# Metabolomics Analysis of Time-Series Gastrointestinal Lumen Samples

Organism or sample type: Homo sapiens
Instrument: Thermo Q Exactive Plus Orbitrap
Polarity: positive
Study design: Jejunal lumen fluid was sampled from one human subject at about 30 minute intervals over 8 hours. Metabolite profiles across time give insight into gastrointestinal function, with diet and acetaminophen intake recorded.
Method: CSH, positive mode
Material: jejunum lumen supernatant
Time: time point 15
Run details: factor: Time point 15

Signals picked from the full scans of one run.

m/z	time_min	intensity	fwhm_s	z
137.0966	0.47	1.3e5	4	-
274.2025	0.47	1.3e5	2	-
304.2133	0.47	1.2e5	4	-
520.3324	0.48	7.6e5	2	-
129.3306	0.48	6.5e5	1	-
236.1686	0.48	5.2e5	4	-
487.3436	0.48	4.9e5	3	-
184.1704	0.48	4.7e5	1	-
539.3585	0.48	4.6e5	2	-
318.1923	0.48	4.3e5	3	-
471.3490	0.48	4.1e5	2	1
129.3337	0.48	4.0e5	2	-
166.1596	0.48	3.9e5	2	-
503.3380	0.48	3.6e5	4	-
485.3272	0.48	3.5e5	2	-
381.1458	0.48	3.5e5	2	-
508.2778	0.48	3.3e5	2	-
358.2715	0.48	3.2e5	2	-
507.3701	0.48	3.2e5	3	-
521.3500	0.48	3.1e5	4	-
523.3647	0.48	3.1e5	3	-
300.2180	0.48	3.1e5	3	-
556.3863	0.48	3.0e5	2	-
550.3433	0.48	3.0e5	2	-
169.1231	0.48	2.7e5	3	-
364.2706	0.48	2.6e5	2	-
252.1582	0.48	2.6e5	2	-
1043.5681	0.48	2.6e5	2	1
525.3799	0.48	2.4e5	3	-
602.4289	0.48	2.4e5	2	-
120.5714	0.48	2.4e5	2	-
395.2921	0.48	2.3e5	4	-
541.3758	0.48	2.2e5	3	-
537.3435	0.48	2.2e5	3	-
380.2657	0.48	2.2e5	2	-
171.1021	0.48	2.0e5	2	-
211.1339	0.48	1.8e5	3	-
572.3815	0.48	1.8e5	2	-
588.4488	0.48	1.8e5	2	-
238.1659	0.48	1.7e5	2	-
242.1761	0.48	1.7e5	3	-
153.0916	0.48	1.6e5	5	-
336.2185	0.48	1.6e5	1	-
120.5741	0.48	1.5e5	2	-
247.1187	0.48	1.5e5	3	-
366.2500	0.48	1.5e5	3	-
446.3130	0.48	1.5e5	3	-
259.1552	0.48	1.4e5	2	-
570.3663	0.48	1.3e5	2	-
181.1229	0.48	1.3e5	3	-
236.1505	0.48	1.2e5	6	-
275.2341	0.48	8.1e5	2	-
584.3451	0.48	5.9e5	2	-
200.1653	0.48	5.4e5	3	-
505.3540	0.48	4.4e5	3	1
538.2526	0.48	4.0e5	2	-
248.1501	0.48	3.2e5	3	-
333.1458	0.48	3.2e5	3	-
584.4177	0.48	2.7e5	3	-
590.4226	0.48	2.6e5	2	-
570.4387	0.48	2.5e5	2	-
312.2180	0.48	2.3e5	3	-
346.2238	0.48	2.2e5	5	-
197.1180	0.48	2.1e5	2	-
276.1818	0.48	2.0e5	3	-
225.1493	0.48	1.9e5	4	-
400.2706	0.48	1.8e5	3	-
478.3017	0.48	1.8e5	2	-
149.0603	0.49	6.3e5	2	-
271.1551	0.49	5.4e5	3	-
320.2080	0.49	4.2e5	3	-
347.1615	0.49	4.1e5	2	-
125.0740	0.49	3.5e5	2	-
586.4339	0.49	3.2e5	3	1
556.3322	0.49	3.2e5	2	-
214.1062	0.49	3.1e5	15	-
651.3626	0.49	2.8e5	2	-
125.0768	0.49	2.4e5	2	-
274.1448	0.49	2.3e5	3	-
567.3474	0.49	2.2e5	3	-
245.2234	0.49	2.1e5	2	-
568.4236	0.49	2.1e5	3	-
318.2287	0.49	1.8e5	4	-
573.3593	0.49	1.7e5	3	-
606.2404	0.49	1.6e5	2	-
376.2345	0.49	1.4e5	3	-
292.1765	0.49	1.4e5	4	-
392.2658	0.49	1.3e5	7	-
538.3221	0.49	1.2e5	2	-
451.3265	0.50	7.2e5	2	-
306.1921	0.50	7.1e5	3	-
495.3810	0.50	6.8e5	1	1
603.4064	0.50	6.7e5	1	-
397.3075	0.50	5.8e5	2	1
309.2282	0.50	4.1e5	2	-
214.0747	0.50	4.0e5	9	-
252.2181	0.50	4.0e5	1	-
209.1545	0.50	3.1e5	3	-
163.1486	0.50	2.8e5	2	-
227.1649	0.50	2.8e5	3	-
269.1758	0.50	2.7e5	3	-
398.2913	0.50	2.3e5	3	-
181.1593	0.50	2.2e5	2	-
420.2608	0.50	1.4e5	3	-
311.1480	0.50	1.4e5	4	-
348.2395	0.50	1.4e5	2	-
332.2445	0.50	1.2e5	6	-
356.2444	0.51	7.5e5	2	-
224.1864	0.51	6.9e5	2	-
987.5992	0.51	6.5e5	1	1
504.3167	0.51	5.6e5	2	-
334.1871	0.51	4.1e5	2	-
1009.5809	0.51	4.1e5	1	1
208.1704	0.51	3.8e5	2	-
937.6159	0.51	3.4e5	1	-
338.2340	0.51	3.3e5	2	-
580.3301	0.51	3.2e5	2	-
362.2187	0.51	2.7e5	3	-
123.0809	0.51	2.5e5	4	-
174.1858	0.51	2.2e5	2	-
399.3235	0.51	2.0e5	2	-
509.3597	0.51	1.5e5	2	-
562.3409	0.51	1.3e5	3	-
315.1351	0.51	6.7e5	3	1
337.2536	0.51	4.9e5	1	-
524.3701	0.51	4.2e5	2	-
497.3603	0.51	4.0e5	2	-
214.1501	0.51	4.0e5	3	-
393.2762	0.51	3.6e5	3	-
553.4236	0.51	3.5e5	2	-
567.4390	0.51	3.2e5	2	-
304.1773	0.51	2.2e5	2	-
401.3389	0.52	6.5e5	3	-
384.2758	0.52	5.2e5	7	-
277.1378	0.52	5.2e5	2	-
144.9827	0.52	3.6e5	60	-
308.2079	0.52	2.4e5	3	-
273.1243	0.52	2.1e5	2	-
510.2818	0.53	5.0e5	3	-
201.1128	0.53	4.4e5	2	-
278.1608	0.53	4.3e5	2	-
142.0043	0.53	3.0e5	20	-
572.2528	0.53	2.4e5	2	-
259.2390	0.53	2.2e5	2	-
214.1094	0.53	1.9e5	5	-
465.3335	0.53	1.6e5	1	-
376.3073	0.53	1.6e5	2	-
220.0517	0.53	1.4e5	3	-
179.1437	0.53	1.2e5	3	-
322.1871	0.53	4.1e5	2	-
573.3264	0.53	3.6e5	2	-
218.1185	0.53	3.3e5	2	-
350.2188	0.53	2.0e5	3	-
301.1658	0.53	1.9e5	2	-
146.9809	0.53	1.8e5	27	-
321.2083	0.53	1.8e5	5	-
195.1385	0.53	1.7e5	3	-
741.2798	0.53	1.5e5	2	-
542.3533	0.53	1.5e5	2	-
417.3338	0.53	1.4e5	4	-
425.3389	0.53	1.4e5	2	-
364.2343	0.54	8.1e5	2	1
470.2898	0.54	3.4e5	2	-
493.3661	0.54	2.7e5	2	-
240.1968	0.54	2.6e5	2	-
258.2076	0.54	2.4e5	2	-
291.1965	0.54	2.1e5	2	-
354.2650	0.54	2.0e5	3	-
225.1968	0.54	1.6e5	2	-
341.1586	0.54	1.5e5	2	-
196.1810	0.54	1.4e5	4	-
230.2127	0.54	1.4e5	2	-
399.2637	0.54	1.3e5	3	-
385.2794	0.54	1.3e5	4	-
376.1592	0.55	7.0e5	2	-
211.1704	0.55	2.3e5	3	-
331.1011	0.55	2.2e5	1	-
423.3208	0.55	2.2e5	2	-
348.1280	0.55	2.2e5	2	-
331.0615	0.55	1.9e5	2	-
175.1489	0.55	1.6e5	3	-
223.1701	0.55	1.6e5	4	-
404.2658	0.55	1.4e5	7	-
372.2758	0.55	1.3e5	3	-
481.2999	0.56	5.3e5	2	-
316.2494	0.56	5.1e5	2	-
386.2919	0.56	4.8e5	2	1
178.1233	0.56	2.6e5	3	-
193.1595	0.56	2.3e5	4	-
338.2185	0.56	2.1e5	3	-
362.3065	0.56	2.0e5	2	-
197.1661	0.56	1.9e5	2	-
214.0713	0.56	1.7e5	4	-
196.1599	0.56	1.3e5	4	-
250.1789	0.56	5.7e5	3	-
506.2930	0.56	2.9e5	1	-
284.1868	0.56	2.9e5	2	-
261.1109	0.56	2.6e5	2	-
239.1289	0.56	2.5e5	2	-
163.0759	0.56	2.4e5	2	-
